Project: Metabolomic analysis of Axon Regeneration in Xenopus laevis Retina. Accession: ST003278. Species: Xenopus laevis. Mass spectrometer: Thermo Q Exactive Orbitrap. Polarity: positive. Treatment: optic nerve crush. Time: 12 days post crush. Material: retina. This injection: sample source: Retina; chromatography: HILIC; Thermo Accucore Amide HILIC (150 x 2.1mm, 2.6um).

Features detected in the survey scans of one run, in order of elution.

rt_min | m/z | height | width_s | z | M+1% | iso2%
13.53 | 132.1020 | 1.3e6 | 5 | - | - | -
13.53 | 304.2997 | 1.2e6 | 5 | - | - | -
13.53 | 282.3154 | 1.1e6 | 5 | 1 | 18 | 8
13.53 | 256.2997 | 1.0e6 | 5 | 1 | 16 | -
13.53 | 203.1754 | 8.0e5 | 5 | 1 | 11 | -
13.53 | 155.1445 | 7.6e5 | 5 | 1 | 5 | -
13.53 | 103.0952 | 6.7e5 | 4 | - | - | -
13.53 | 300.3259 | 6.2e5 | 5 | - | - | -
13.53 | 95.0610 | 5.7e5 | 5 | - | - | -
13.53 | 167.1543 | 4.1e5 | 5 | 1 | 13 | -
13.53 | 116.1073 | 3.4e5 | 5 | - | - | -
13.53 | 105.1045 | 3.3e5 | 4 | - | - | -
13.53 | 150.1278 | 3.2e5 | 5 | - | - | -
13.53 | 119.1182 | 3.0e5 | 5 | - | - | -
13.53 | 296.2946 | 2.8e5 | 5 | - | - | -
13.53 | 160.1332 | 2.6e5 | 5 | - | - | -
13.53 | 94.0657 | 2.2e5 | 6 | - | - | -
13.53 | 641.3659 | 2.1e5 | 4 | - | - | -
13.53 | 101.1079 | 2.1e5 | 6 | - | - | -
13.53 | 108.0812 | 2.1e5 | 4 | - | - | -
13.53 | 342.3365 | 1.8e5 | 5 | - | - | -
13.53 | 136.1121 | 1.8e5 | 5 | - | - | -
13.53 | 106.0655 | 1.7e5 | 4 | - | - | -
13.53 | 106.1116 | 1.6e5 | 5 | - | - | -
13.53 | 270.2790 | 1.5e5 | 5 | - | - | -
13.53 | 330.3153 | 1.4e5 | 5 | - | - | -
13.53 | 286.3377 | 1.4e5 | 5 | - | - | -
13.53 | 318.2790 | 1.3e5 | 5 | - | - | -
13.53 | 254.2841 | 1.2e5 | 5 | - | - | -
13.53 | 301.0751 | 1.2e5 | 5 | 1 | 21 | -
13.53 | 302.2841 | 1.2e5 | 5 | - | - | -
13.53 | 108.0578 | 1.2e5 | 10 | - | - | -
13.53 | 348.3259 | 1.1e5 | 5 | - | - | -
13.53 | 116.1437 | 1.0e5 | 5 | - | - | -
13.53 | 314.3052 | 9.8e4 | 5 | - | - | -
13.53 | 174.1489 | 9.2e4 | 5 | - | - | -
13.59 | 102.0917 | 1.3e6 | 4 | - | - | -
13.59 | 105.1107 | 6.7e5 | 4 | - | - | -
13.59 | 215.1254 | 4.2e5 | 6 | - | - | -
13.59 | 145.9855 | 2.3e5 | 6 | - | - | -
13.59 | 205.1910 | 2.1e5 | 6 | - | - | -
13.59 | 173.0784 | 1.9e5 | 5 | - | - | -
13.59 | 118.0865 | 1.6e5 | 6 | - | - | -
13.59 | 103.9558 | 1.5e5 | 6 | - | - | -
13.59 | 255.1565 | 1.3e5 | 6 | - | - | -
13.59 | 342.1015 | 1.2e5 | 6 | - | - | -
13.69 | 102.1281 | 1.4e6 | 4 | - | - | -
13.69 | 155.1444 | 1.4e6 | 4 | - | - | -
13.69 | 83.0610 | 1.3e6 | 3 | - | - | -
13.69 | 203.1753 | 1.2e6 | 4 | 1 | 8 | -
13.69 | 331.2086 | 1.1e6 | 4 | 1 | 19 | -
13.69 | 87.1003 | 1.1e6 | 4 | - | - | -
13.69 | 279.0838 | 1.0e6 | 4 | 1 | 14 | 13
13.69 | 300.3257 | 1.0e6 | 4 | 1 | 20 | -
13.69 | 146.9802 | 9.4e5 | 3 | 1 | 5 | -
13.69 | 217.1045 | 7.9e5 | 4 | - | - | -
13.69 | 371.0918 | 7.7e5 | 4 | 1 | 23 | -
13.69 | 167.1542 | 7.5e5 | 4 | - | - | -
13.69 | 313.1981 | 7.3e5 | 4 | - | - | -
13.69 | 360.3620 | 7.2e5 | 4 | 1 | 26 | -
13.69 | 79.9903 | 6.8e5 | 3 | - | - | -
13.69 | 125.1074 | 6.5e5 | 4 | - | - | -
13.69 | 118.1228 | 6.4e5 | 4 | - | - | -
13.69 | 305.1566 | 6.4e5 | 4 | 1 | 12 | -
13.69 | 296.2428 | 6.0e5 | 4 | 1 | 14 | -
13.69 | 261.1306 | 5.7e5 | 4 | 1 | 11 | -
13.69 | 130.1591 | 5.6e5 | 4 | 1 | 7 | -
13.69 | 150.1277 | 5.5e5 | 4 | - | - | -
13.69 | 116.1072 | 5.1e5 | 4 | - | - | -
13.69 | 296.2944 | 5.0e5 | 4 | 1 | 15 | -
13.69 | 160.1331 | 4.8e5 | 4 | - | - | -
13.69 | 196.2058 | 4.7e5 | 4 | 1 | 19 | -
13.69 | 127.1231 | 4.6e5 | 4 | - | - | -
13.69 | 349.1828 | 4.6e5 | 4 | - | - | -
13.69 | 139.1229 | 4.5e5 | 4 | - | - | -
13.69 | 182.1902 | 4.4e5 | 4 | - | - | -
13.69 | 119.1181 | 4.3e5 | 4 | - | - | -
13.69 | 597.3392 | 4.3e5 | 4 | 1 | 35 | -
13.69 | 111.0919 | 4.2e5 | 4 | - | - | -
13.69 | 215.1252 | 4.0e5 | 4 | - | - | -
13.69 | 641.3655 | 3.9e5 | 4 | 1 | 39 | -
13.69 | 576.4099 | 3.9e5 | 4 | 1 | 39 | -
13.69 | 387.0866 | 3.9e5 | 4 | 1 | 23 | -
13.69 | 240.1803 | 3.8e5 | 4 | - | - | -
13.69 | 346.3100 | 3.8e5 | 4 | 1 | 30 | -
13.69 | 153.1386 | 3.7e5 | 4 | - | - | -
13.69 | 620.4359 | 3.7e5 | 4 | - | - | -
13.69 | 308.2427 | 3.6e5 | 4 | 1 | 17 | -
13.69 | 251.1851 | 3.5e5 | 4 | - | - | -
13.69 | 336.2740 | 3.5e5 | 4 | - | - | -
13.69 | 532.3837 | 3.4e5 | 4 | - | - | -
13.69 | 337.1460 | 3.4e5 | 4 | 1 | 21 | -
13.69 | 344.2274 | 3.3e5 | 4 | - | - | -
13.69 | 365.1569 | 3.2e5 | 4 | - | - | -
13.69 | 136.1121 | 3.1e5 | 4 | - | - | -
13.69 | 193.1334 | 3.1e5 | 4 | - | - | -
13.69 | 553.3131 | 3.1e5 | 4 | 1 | 36 | -
13.69 | 537.3391 | 3.0e5 | 4 | - | - | -
13.69 | 268.2115 | 3.0e5 | 4 | - | - | -
13.69 | 114.1280 | 3.0e5 | 4 | - | - | -
